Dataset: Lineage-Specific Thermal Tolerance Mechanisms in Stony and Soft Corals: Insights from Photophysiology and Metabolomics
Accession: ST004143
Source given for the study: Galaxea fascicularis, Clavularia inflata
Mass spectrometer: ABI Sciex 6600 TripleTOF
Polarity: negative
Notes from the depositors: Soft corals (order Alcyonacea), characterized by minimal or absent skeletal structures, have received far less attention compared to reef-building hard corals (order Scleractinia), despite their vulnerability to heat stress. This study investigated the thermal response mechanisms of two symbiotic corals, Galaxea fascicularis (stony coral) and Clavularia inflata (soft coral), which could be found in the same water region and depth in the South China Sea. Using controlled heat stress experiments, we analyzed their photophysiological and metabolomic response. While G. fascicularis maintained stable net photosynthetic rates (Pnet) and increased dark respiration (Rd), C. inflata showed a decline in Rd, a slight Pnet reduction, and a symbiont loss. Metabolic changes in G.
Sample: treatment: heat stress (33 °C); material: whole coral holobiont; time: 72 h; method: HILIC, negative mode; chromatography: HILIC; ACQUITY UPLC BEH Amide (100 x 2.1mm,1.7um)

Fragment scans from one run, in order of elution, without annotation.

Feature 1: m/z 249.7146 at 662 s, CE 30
249.1965	1
249.9793	100

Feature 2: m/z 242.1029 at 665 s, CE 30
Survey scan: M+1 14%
42.0021	55
45.9952	10
61.9892	100
73.0267	12
113.0272	45
214.9752	62
225.1416	21

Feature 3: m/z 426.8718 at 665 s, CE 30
59.0131	61
61.9894	34
116.9260	35
146.9591	18
276.8737	90
364.8510	69
390.8726	29
390.8945	100

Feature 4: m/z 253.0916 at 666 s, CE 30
42.0016	10
55.0181	11
59.0137	34
61.9875	100
116.9310	17
119.0084	8
141.0144	23
151.0391	9
157.1221	82
164.8402	15
176.8960	55
198.9518	27
223.1306	16
223.9302	35

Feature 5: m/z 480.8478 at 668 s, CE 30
146.9660	34
224.0262	52
224.2173	41
224.8892	52
225.7834	93
225.9471	100
265.1551	45
318.8922	37
339.1915	51
361.8953	77
381.8231	41
395.8709	38
418.8275	42
444.8486	93

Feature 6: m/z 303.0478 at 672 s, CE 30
43.0005	16
59.0122	7
61.9882	100
116.9291	39
119.0144	8
125.0244	48
150.0248	9
151.0424	9
153.0201	17
198.9030	15
200.9666	25
240.9518	37
242.9983	16
248.9704	55

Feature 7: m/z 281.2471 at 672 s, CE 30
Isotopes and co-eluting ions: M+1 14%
41.9970	3
59.0150	5
61.9891	27
116.9255	11
153.0287	5
177.8963	16
240.9355	8
262.9902	7
281.2450	100

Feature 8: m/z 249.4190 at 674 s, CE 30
248.9789	100

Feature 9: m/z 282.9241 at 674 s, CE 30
59.0146	24
61.9877	61
82.9729	19
85.0306	50
95.9530	44
116.9305	25
124.0473	14
142.9229	20
154.9390	36
178.9871	38
180.9294	47
248.9768	100
248.9870	21
265.2469	33

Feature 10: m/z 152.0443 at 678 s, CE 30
41.9970	12
45.9947	32
61.9899	10
66.0099	20
76.9661	8
79.9568	15
93.0369	6
106.0431	29
108.0237	13
109.0280	7
114.9367	29
116.9344	32
121.0339	5
122.0369	100

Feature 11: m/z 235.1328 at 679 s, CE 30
61.9908	16
66.0052	30
112.0421	20
116.9292	20
151.0776	17
156.9436	23
160.0831	12
164.0517	18
198.9075	98
205.1206	50
207.1396	80
207.1525	20
216.9135	75
220.1437	100

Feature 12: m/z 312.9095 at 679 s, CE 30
59.0159	12
61.9873	45
74.9913	29
89.0212	5
91.0214	100
95.9512	16
125.9337	24
162.9599	35
188.9391	78
206.9062	62
223.0267	16
258.9234	50
276.8823	45

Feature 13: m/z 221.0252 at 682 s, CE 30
59.0145	19
61.9886	51
77.0382	8
116.9305	10
135.0307	8
135.9718	25
136.9373	11
148.0518	15
149.0567	32
150.0631	25
178.9813	29
178.9942	8
205.1216	39
206.1254	100

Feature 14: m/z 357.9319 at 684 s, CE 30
61.9886	100
258.9196	46

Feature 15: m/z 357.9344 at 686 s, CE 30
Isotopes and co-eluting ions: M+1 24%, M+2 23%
61.9885	100
232.9223	2
258.9206	39

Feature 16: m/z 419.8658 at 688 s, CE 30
61.9890	70
116.9296	68
142.9284	18
146.9661	100
148.9686	34
156.0678	25
194.9088	33
258.9198	32
294.9122	52
334.8949	27
383.8259	56
383.8475	56
401.8789	20
401.9352	40

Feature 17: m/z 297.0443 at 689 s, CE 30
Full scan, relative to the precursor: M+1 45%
59.0143	57
61.9879	19
119.0121	72
149.0056	100
184.0224	33
281.0062	41
281.0173	21

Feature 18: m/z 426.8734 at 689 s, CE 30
59.0142	94
61.9887	27
116.9256	96
265.1532	69
390.8751	100
406.9525	34

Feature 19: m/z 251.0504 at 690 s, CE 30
56.9987	7
59.0144	15
59.9875	7
61.9895	100
76.9674	4
79.9542	13
82.9739	33
96.9539	9
120.9550	16
179.1439	51
180.9865	13
188.9361	30
223.1339	14
235.1140	7

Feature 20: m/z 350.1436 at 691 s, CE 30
61.9885	3
96.9579	5
265.1451	100
266.1421	3

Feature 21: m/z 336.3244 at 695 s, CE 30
41.9995	32
58.0305	11
61.9893	28
266.0454	25
317.8955	12
336.3227	100

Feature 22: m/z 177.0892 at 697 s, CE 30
59.0144	24
73.0305	15
76.9693	100
87.0148	5
94.9808	28
114.9350	45
116.9300	11
117.9329	6
133.1045	6
134.0282	8
140.9325	6
149.0944	12
158.9159	13
159.8884	7

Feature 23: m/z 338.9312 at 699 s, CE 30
59.0132	80
61.9887	100
96.9587	14
116.9308	20
126.0556	21
183.0159	62
227.0254	21
249.9671	40
255.2292	44
255.2436	22
276.8821	91
276.8946	13
320.8313	49
320.8703	16

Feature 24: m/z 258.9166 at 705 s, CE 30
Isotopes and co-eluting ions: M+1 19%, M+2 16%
42.9994	14
59.0137	5
61.9862	51
240.9111	100

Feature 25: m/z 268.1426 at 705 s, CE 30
59.0132	100
61.9884	82
72.0441	11
78.9572	12
98.9607	52
111.0085	41
118.0312	14
268.1399	85

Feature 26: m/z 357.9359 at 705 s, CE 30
61.9881	100
240.9087	4
258.9182	40

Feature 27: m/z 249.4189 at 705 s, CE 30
248.9788	100

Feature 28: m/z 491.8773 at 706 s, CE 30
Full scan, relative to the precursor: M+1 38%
61.9888	100
146.9627	39

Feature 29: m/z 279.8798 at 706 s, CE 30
61.9883	100
116.9292	4
176.8966	25
194.9031	33
199.9154	6

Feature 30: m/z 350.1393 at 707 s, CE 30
61.9887	4
96.9591	6
265.1458	100
